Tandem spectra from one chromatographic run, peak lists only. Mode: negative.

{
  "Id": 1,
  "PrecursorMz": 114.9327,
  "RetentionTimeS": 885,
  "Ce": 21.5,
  "peakList": [[60.0055, 3], [66.0863, 4], [68.9943, 24], [89.9591, 4], [93.0282, 3], [97.9299, 9], [99.9243, 53], [114.9328, 100]]
}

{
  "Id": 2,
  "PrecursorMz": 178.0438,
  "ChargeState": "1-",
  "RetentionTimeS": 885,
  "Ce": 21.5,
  "peakList": [[65.9035, 4], [128.9997, 6], [162.0250, 67], [174.0090, 5], [178.0436, 100]]
}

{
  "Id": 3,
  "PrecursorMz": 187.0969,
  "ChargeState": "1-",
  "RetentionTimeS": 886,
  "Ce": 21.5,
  "peakList": [[59.0124, 4], [99.9244, 3], [109.8509, 2], [115.0388, 2], [115.9193, 2], [125.0959, 45], [126.0997, 2], [143.8979, 6], [158.8922, 6], [159.8927, 5], [187.0970, 100]]
}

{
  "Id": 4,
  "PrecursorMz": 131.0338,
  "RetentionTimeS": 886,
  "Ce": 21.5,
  "peakList": [[59.9562, 14], [76.8972, 15], [85.0645, 37], [87.0438, 95], [99.9240, 28], [113.9251, 100], [131.0336, 61]]
}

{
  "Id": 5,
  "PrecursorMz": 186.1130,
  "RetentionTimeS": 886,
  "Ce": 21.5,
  "peakList": [[95.0071, 3], [117.1063, 3], [125.0961, 57], [158.8920, 9], [169.0849, 4], [186.1128, 100]]
}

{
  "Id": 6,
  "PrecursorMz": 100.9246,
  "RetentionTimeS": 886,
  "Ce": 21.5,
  "peakList": [[99.9244, 37], [100.9246, 27], [100.9322, 100], [100.9660, 2]]
}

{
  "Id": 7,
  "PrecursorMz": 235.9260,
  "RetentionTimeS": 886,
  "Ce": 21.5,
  "peakList": [[91.9300, 21], [103.9189, 17], [174.0091, 20], [176.0239, 56], [178.0401, 100], [225.2134, 12]]
}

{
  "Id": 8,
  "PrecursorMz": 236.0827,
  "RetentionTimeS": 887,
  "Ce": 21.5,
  "peakList": [[91.9298, 20], [103.9189, 33], [145.9296, 18], [153.1060, 11], [174.0088, 27], [176.0240, 85], [178.0402, 100], [190.9273, 20], [219.2078, 14], [219.2337, 27], [236.0824, 45]]
}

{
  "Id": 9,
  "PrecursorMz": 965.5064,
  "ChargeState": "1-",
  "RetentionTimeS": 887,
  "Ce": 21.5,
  "peakList": [[90.9320, 10], [91.9300, 13], [105.9455, 3], [120.1220, 3], [146.9224, 37], [147.9198, 21], [149.9359, 100], [192.9283, 25], [193.9260, 86], [263.8552, 3], [290.2685, 4], [435.6874, 4], [794.1023, 4]]
}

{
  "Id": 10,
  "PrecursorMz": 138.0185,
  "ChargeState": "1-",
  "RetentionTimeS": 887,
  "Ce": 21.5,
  "peakList": [[70.4968, 23], [108.0203, 10], [111.0068, 4], [138.0184, 100]]
}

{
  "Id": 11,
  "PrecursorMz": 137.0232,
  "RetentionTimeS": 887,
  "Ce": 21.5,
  "peakList": [[93.0331, 89], [109.0284, 10], [115.0788, 8], [137.0233, 100]]
}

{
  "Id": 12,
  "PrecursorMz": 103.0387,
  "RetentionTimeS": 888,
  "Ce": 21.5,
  "peakList": [[57.0331, 100], [59.0487, 30], [71.0880, 10], [74.9897, 11], [103.0387, 25]]
}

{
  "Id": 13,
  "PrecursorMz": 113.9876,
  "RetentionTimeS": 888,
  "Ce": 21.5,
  "peakList": [[54.9566, 4], [68.9943, 100], [69.9977, 77], [97.9301, 13], [113.9877, 16]]
}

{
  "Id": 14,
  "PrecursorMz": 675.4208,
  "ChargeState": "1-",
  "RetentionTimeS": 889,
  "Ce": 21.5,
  "peakList": [[75.0485, 2], [147.0542, 2], [155.9941, 1], [163.0326, 100], [163.0528, 2], [381.1637, 2], [409.1583, 4], [437.4005, 1], [593.6102, 1], [667.5360, 1], [675.4209, 30]]
}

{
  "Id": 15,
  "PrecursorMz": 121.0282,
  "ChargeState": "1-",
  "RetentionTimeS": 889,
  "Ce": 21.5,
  "peakList": [[61.0614, 4], [70.8880, 23], [81.9391, 4], [121.0282, 100]]
}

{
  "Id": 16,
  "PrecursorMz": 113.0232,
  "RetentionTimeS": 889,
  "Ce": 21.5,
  "peakList": [[59.0488, 1], [68.9943, 100]]
}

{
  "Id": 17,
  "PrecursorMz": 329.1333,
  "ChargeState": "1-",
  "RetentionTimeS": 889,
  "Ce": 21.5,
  "peakList": [[125.0625, 4], [163.0327, 100], [164.0206, 5], [329.1365, 5]]
}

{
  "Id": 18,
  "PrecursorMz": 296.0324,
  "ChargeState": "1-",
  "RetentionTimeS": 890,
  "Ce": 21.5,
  "peakList": [[56.9632, 2], [81.0187, 3], [90.0272, 2], [296.0323, 100]]
}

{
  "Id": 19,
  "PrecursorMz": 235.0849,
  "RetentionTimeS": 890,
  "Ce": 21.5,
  "peakList": [[90.9320, 64], [93.0442, 18], [103.9191, 19], [127.0315, 19], [145.0158, 100], [146.9585, 50], [173.0112, 32], [219.2606, 41]]
}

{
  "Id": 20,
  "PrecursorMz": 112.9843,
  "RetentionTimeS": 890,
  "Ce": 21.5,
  "peakList": [[59.0488, 1], [68.9943, 100], [71.0097, 1], [112.9843, 10]]
}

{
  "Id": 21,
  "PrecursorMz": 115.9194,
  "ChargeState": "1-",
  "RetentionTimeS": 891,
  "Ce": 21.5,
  "peakList": [[99.9244, 11], [115.9194, 100]]
}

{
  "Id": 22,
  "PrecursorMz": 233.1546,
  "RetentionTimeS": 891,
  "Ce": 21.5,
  "peakList": [[73.8960, 1], [83.0488, 2], [95.9752, 1], [233.1543, 100]]
}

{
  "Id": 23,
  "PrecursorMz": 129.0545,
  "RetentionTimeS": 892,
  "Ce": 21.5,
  "peakList": [[79.8931, 28], [84.9835, 100], [85.0280, 81], [89.9683, 29], [99.9243, 55], [102.9374, 27], [129.0548, 33]]
}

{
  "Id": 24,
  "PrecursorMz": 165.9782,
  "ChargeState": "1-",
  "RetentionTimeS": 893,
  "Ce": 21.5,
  "peakList": [[57.9740, 1], [134.0057, 1], [165.9781, 100]]
}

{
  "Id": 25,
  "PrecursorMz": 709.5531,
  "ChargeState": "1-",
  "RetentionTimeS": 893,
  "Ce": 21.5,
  "peakList": [[140.0110, 2], [176.9435, 1], [240.1778, 2], [241.2171, 43], [287.2832, 2], [288.2927, 100], [438.2624, 6], [467.3240, 2], [467.8443, 2], [709.5521, 45]]
}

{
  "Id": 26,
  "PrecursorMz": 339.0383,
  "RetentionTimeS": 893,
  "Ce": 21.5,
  "peakList": [[71.0434, 29], [163.0320, 7], [163.1112, 34], [176.0033, 28], [177.0119, 18], [339.0381, 100]]
}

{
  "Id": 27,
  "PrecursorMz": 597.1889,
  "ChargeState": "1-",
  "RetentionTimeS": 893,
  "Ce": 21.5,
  "peakList": [[61.9354, 8], [100.9320, 15], [112.9843, 11], [115.9198, 47], [158.9747, 100], [198.1259, 8], [217.2016, 8], [231.7765, 9], [295.1570, 9], [510.1056, 9]]
}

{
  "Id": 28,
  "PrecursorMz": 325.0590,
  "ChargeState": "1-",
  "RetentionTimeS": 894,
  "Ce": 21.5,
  "peakList": [[161.0169, 1], [162.0247, 31], [163.0325, 15], [325.0589, 100]]
}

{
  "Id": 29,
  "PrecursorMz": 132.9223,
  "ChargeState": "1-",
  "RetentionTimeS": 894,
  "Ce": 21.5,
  "peakList": [[71.0451, 2], [100.9322, 6], [115.9194, 100], [116.9195, 4], [132.9223, 18]]
}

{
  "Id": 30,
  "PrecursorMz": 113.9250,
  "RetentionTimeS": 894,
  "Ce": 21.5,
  "peakList": [[62.9946, 2], [68.9942, 71], [69.9976, 59], [97.9299, 12], [113.9249, 100]]
}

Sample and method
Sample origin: Solanum lycopersicum
MS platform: Thermo Q Exactive Plus Orbitrap
Material: roots
Strain: Moneymaker
Method: C30 reversed phase, negative mode
Treatment: control (no waterlogging)
Extract: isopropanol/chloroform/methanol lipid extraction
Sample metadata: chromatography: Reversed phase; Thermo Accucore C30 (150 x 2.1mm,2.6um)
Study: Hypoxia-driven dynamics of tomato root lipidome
